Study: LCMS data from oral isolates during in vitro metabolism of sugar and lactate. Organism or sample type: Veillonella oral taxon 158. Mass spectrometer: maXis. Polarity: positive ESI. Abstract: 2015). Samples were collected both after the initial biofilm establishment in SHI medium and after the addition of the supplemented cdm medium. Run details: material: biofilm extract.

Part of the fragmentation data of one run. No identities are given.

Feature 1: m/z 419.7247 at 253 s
# m/z  height
133.066  13
155.082  10
183.151  28
185.170  10
213.081  25
216.981  10
217.129  9
230.115  100
249.130  12
257.151  11
258.977  11
333.052  10
337.227  25
353.705  10
365.218  18
393.956  10
397.003  11
398.138  14

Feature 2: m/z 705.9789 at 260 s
# m/z  height
257.071  17
260.124  17
298.134  16
368.431  15
412.122  19
435.107  18
452.684  15
463.430  14
469.206  15
527.256  17
548.962  16
573.787  19
612.667  19
616.689  19
620.237  16
638.322  16
644.003  100
645.012  21

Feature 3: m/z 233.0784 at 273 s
# m/z  height
91.054  6
115.950  6
118.062  4
126.091  5
128.950  4
128.984  6
156.962  5
162.056  5
165.007  4
168.982  7
180.073  4
191.071  4
191.974  5
201.993  5
205.961  6
207.051  4
211.994  5
233.077  100

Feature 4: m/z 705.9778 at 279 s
# m/z  height
244.136  9
272.126  11
279.993  14
359.036  11
365.148  8
395.882  9
419.125  9
424.836  10
429.014  10
494.888  9
552.189  13
580.428  9
644.012  100
645.017  30
646.007  9
702.340  11
702.793  11
705.986  20

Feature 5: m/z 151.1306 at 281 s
# m/z  height
93.069  3
97.013  4
108.077  5
115.054  5
118.967  4
119.071  4
120.081  23
122.059  4
122.096  4
132.006  5
134.095  39
134.940  4
135.103  100
135.125  4
136.108  22
137.114  4
146.934  4
151.130  16

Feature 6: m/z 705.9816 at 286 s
# m/z  height
115.015  10
242.128  12
257.017  12
320.133  12
362.764  11
414.067  10
500.010  12
502.430  12
507.757  11
563.550  12
576.436  16
596.805  12
618.028  11
618.098  10
622.018  26
639.043  11
644.013  100
645.010  33

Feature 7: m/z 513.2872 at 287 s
# m/z  height
171.148  17
172.158  13
199.145  48
245.114  100
246.115  29
343.186  14
347.927  15
391.231  20
407.211  14
413.679  14
414.220  43
414.720  23
427.273  16
431.933  15
446.948  13
456.268  20
472.298  15
504.882  13

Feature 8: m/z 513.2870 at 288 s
# m/z  height
120.080  14
171.148  18
195.111  11
199.142  15
217.131  22
227.107  9
245.113  100
246.117  14
292.161  8
314.189  9
342.182  26
358.210  14
414.216  30
414.717  18
415.220  12
427.268  9
455.256  11
486.259  9

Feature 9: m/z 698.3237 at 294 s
# m/z  height
129.066  14
185.094  14
217.079  33
229.154  21
355.140  14
401.182  15
432.972  17
440.245  15
441.302  14
459.932  14
465.966  14
480.207  16
497.259  17
525.151  14
619.274  15
650.880  14
665.339  15
698.320  100

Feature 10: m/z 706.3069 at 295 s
# m/z  height
194.001  11
212.113  14
260.124  14
386.956  15
390.389  14
476.941  12
484.201  11
485.200  11
503.019  12
516.924  12
590.956  12
597.258  15
600.292  14
644.009  100
645.017  21
657.937  13
665.303  13
697.779  14

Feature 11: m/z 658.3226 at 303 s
# m/z  height
159.088  77
187.141  67
212.095  55
262.151  55
350.129  61
443.420  60
480.874  56
488.863  80
530.363  67
537.302  65
546.159  57
579.915  60
600.791  66
623.955  64
630.520  56
641.017  100
641.501  55
646.871  53

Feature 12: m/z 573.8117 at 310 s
# m/z  height
118.090  14
199.146  16
365.936  15
376.683  13
426.215  12
426.717  12
466.937  12
467.200  14
469.952  14
474.086  12
474.740  100
475.244  64
475.742  31
498.921  13
509.881  14
554.778  15
570.926  12
573.810  21

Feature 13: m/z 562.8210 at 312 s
# m/z  height
171.148  23
199.110  23
199.144  34
217.132  21
227.103  26
229.120  16
245.113  23
342.180  28
344.181  100
345.186  18
358.212  14
405.210  17
427.269  18
455.262  16
456.265  15
463.753  25
464.250  15
472.293  13

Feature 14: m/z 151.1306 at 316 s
# m/z  height
91.050  4
110.004  3
110.975  8
120.081  6
121.084  4
122.063  3
128.986  4
132.001  8
134.096  44
135.104  100
136.108  11
137.109  4
145.944  3
151.130  28

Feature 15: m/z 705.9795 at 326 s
# m/z  height
155.077  9
180.894  10
229.161  11
312.970  15
328.780  11
366.957  10
369.198  10
421.001  10
422.296  10
461.555  8
480.900  11
510.878  11
570.854  14
602.029  12
622.013  11
644.010  100
645.014  19
658.028  9

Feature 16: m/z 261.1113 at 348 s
# m/z  height
100.993  12
101.947  12
146.014  10
147.006  13
187.942  11
200.083  10
213.149  10
214.074  13
216.922  12
221.122  11
223.978  10
224.044  10
237.024  11
238.949  17
240.036  12
241.108  13
259.145  22
261.109  100

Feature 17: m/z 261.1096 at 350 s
# m/z  height
116.933  7
116.959  8
145.094  9
165.003  8
183.950  13
191.035  7
192.999  7
195.023  7
197.012  6
200.086  8
205.159  6
213.006  6
215.988  7
239.002  6
244.236  7
250.997  8
259.145  8
261.109  100

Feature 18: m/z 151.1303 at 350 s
# m/z  height
89.938  4
94.062  5
103.060  4
104.013  4
105.057  4
110.972  3
112.011  5
120.078  9
121.087  3
122.061  4
128.988  4
132.001  7
132.944  3
134.096  32
135.103  100
136.107  13
149.004  4
151.131  26

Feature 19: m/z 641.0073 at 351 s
# m/z  height
129.101  43
181.009  37
202.970  48
252.981  56
284.947  42
297.986  36
301.957  34
303.138  34
354.938  42
383.218  43
389.085  41
404.930  39
425.661  40
486.943  39
549.508  42
551.847  39
602.015  38
641.006  100

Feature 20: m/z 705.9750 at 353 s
# m/z  height
233.073  12
268.120  12
422.939  11
424.824  16
466.172  13
474.940  13
478.051  15
486.863  15
532.028  13
549.410  13
557.233  13
568.897  15
573.964  13
585.136  14
640.348  13
644.009  100
645.020  26
646.003  18

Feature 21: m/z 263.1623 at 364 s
# m/z  height
119.959  62
128.986  60
139.010  57
169.109  66
169.896  54
187.871  77
187.923  59
197.971  100
203.132  70
221.937  67
229.046  66
231.111  58
233.094  59
236.969  57
240.962  64
261.108  97
261.133  78
263.158  89

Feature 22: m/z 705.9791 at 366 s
# m/z  height
109.102  15
183.155  14
212.037  14
321.202  12
393.971  12
454.956  12
475.842  15
477.228  12
510.559  20
521.882  16
563.867  17
600.701  15
620.807  17
643.448  13
644.007  100
644.995  27
646.031  12
667.682  12

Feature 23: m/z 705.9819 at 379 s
# m/z  height
132.988  17
370.109  15
389.850  13
423.971  14
476.216  14
517.893  13
526.242  15
532.928  17
537.930  16
563.547  15
569.904  15
599.882  14
624.467  14
636.415  13
641.028  14
644.007  100
645.007  21
682.975  13

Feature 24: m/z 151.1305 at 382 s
# m/z  height
91.058  3
115.054  3
116.059  3
120.080  16
122.096  6
128.025  4
128.989  3
132.002  3
134.097  31
135.104  100
136.108  23
137.112  3
151.131  24

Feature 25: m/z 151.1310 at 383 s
# m/z  height
120.079  10
132.004  3
134.096  31
135.104  100
136.109  11
151.130  15

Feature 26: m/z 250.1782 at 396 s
# m/z  height
95.047  8
100.987  7
115.995  10
127.011  9
143.087  11
166.947  8
179.908  8
184.951  10
186.124  7
193.995  9
196.060  9
206.049  7
208.942  7
217.145  12
224.962  9
232.930  7
240.150  8
250.177  100

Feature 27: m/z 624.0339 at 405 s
# m/z  height
331.951  3
351.960  3
393.970  4
455.986  3
475.992  4
477.987  7
540.004  12
558.014  3
622.029  100
624.035  4

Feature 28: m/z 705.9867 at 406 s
# m/z  height
171.066  15
347.174  11
475.908  11
476.203  12
479.431  17
487.522  12
500.963  11
533.213  12
537.094  11
563.544  13
576.885  10
587.059  13
589.830  11
634.809  13
644.010  100
645.013  22
670.385  11
674.875  10

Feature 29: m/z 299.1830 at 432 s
# m/z  height
95.047  8
107.962  6
123.116  6
143.083  6
166.094  7
185.018  7
190.956  7
192.963  8
212.882  6
224.080  6
239.008  6
239.143  6
255.905  7
258.248  14
261.014  7
269.075  7
297.231  6
299.182  100

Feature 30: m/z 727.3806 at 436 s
# m/z  height
409.160  100
409.213  19
410.164  16
411.171  16
413.894  12
467.518  11
493.884  11
499.046  10
559.823  12
623.011  11
626.513  11
644.008  11
655.046  12
660.917  11
661.966  12
662.017  12
669.592  13
724.452  11
